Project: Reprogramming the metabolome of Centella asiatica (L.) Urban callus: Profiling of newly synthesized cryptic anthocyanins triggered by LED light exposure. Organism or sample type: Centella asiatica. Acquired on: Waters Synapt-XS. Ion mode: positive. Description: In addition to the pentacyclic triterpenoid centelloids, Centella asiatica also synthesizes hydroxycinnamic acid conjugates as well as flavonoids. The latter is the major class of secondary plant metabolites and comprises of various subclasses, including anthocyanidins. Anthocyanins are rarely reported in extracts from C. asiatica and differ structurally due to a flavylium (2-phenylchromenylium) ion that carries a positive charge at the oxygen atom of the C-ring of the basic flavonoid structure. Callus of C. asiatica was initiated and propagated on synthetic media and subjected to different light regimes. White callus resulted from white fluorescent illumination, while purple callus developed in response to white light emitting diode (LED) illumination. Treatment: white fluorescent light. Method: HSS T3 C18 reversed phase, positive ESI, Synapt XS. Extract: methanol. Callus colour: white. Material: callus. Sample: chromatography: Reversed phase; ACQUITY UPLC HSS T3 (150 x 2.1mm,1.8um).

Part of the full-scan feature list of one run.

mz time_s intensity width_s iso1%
229.163 761 2.3e2 4 -
342.136 762 2.6e2 5 -
165.129 762 3.0e2 5 -
174.145 762 2.1e2 4 -
166.114 763 2.4e2 14 -
170.111 763 1.9e2 1 -
199.200 763 4.3e2 3 -
337.259 763 2.3e2 2 -
319.252 764 2.2e2 9 -
174.140 766 2.2e2 3 -
342.137 766 2.0e2 7 -
337.265 767 2.5e2 4 -
199.198 767 2.4e2 2 -
166.110 768 2.4e2 5 -
224.151 768 3.5e2 10 -
321.262 768 2.0e2 2 -
316.315 769 5.4e2 2 20
242.307 769 6.2e2 6 -
174.145 769 2.6e2 6 -
166.114 769 2.1e2 2 -
248.190 770 2.8e2 2 -
351.245 771 2.0e2 5 -
281.273 772 2.6e2 2 -
166.114 772 2.0e2 2 -
248.193 773 2.9e2 17 -
351.249 773 2.0e2 2 -
297.267 773 3.3e2 9 -
354.318 774 4.9e2 31 -
174.145 776 2.4e2 9 -
351.242 777 2.2e2 3 -
194.136 777 2.7e2 7 -
224.150 777 2.8e2 6 -
165.133 777 2.0e2 2 -
319.255 778 2.4e2 11 -
359.273 779 4.6e2 15 -
342.135 779 2.7e2 7 -
743.475 779 2.5e2 2 -
359.278 779 4.0e2 2 -
455.396 779 3.3e2 2 24
337.265 779 2.8e2 8 -
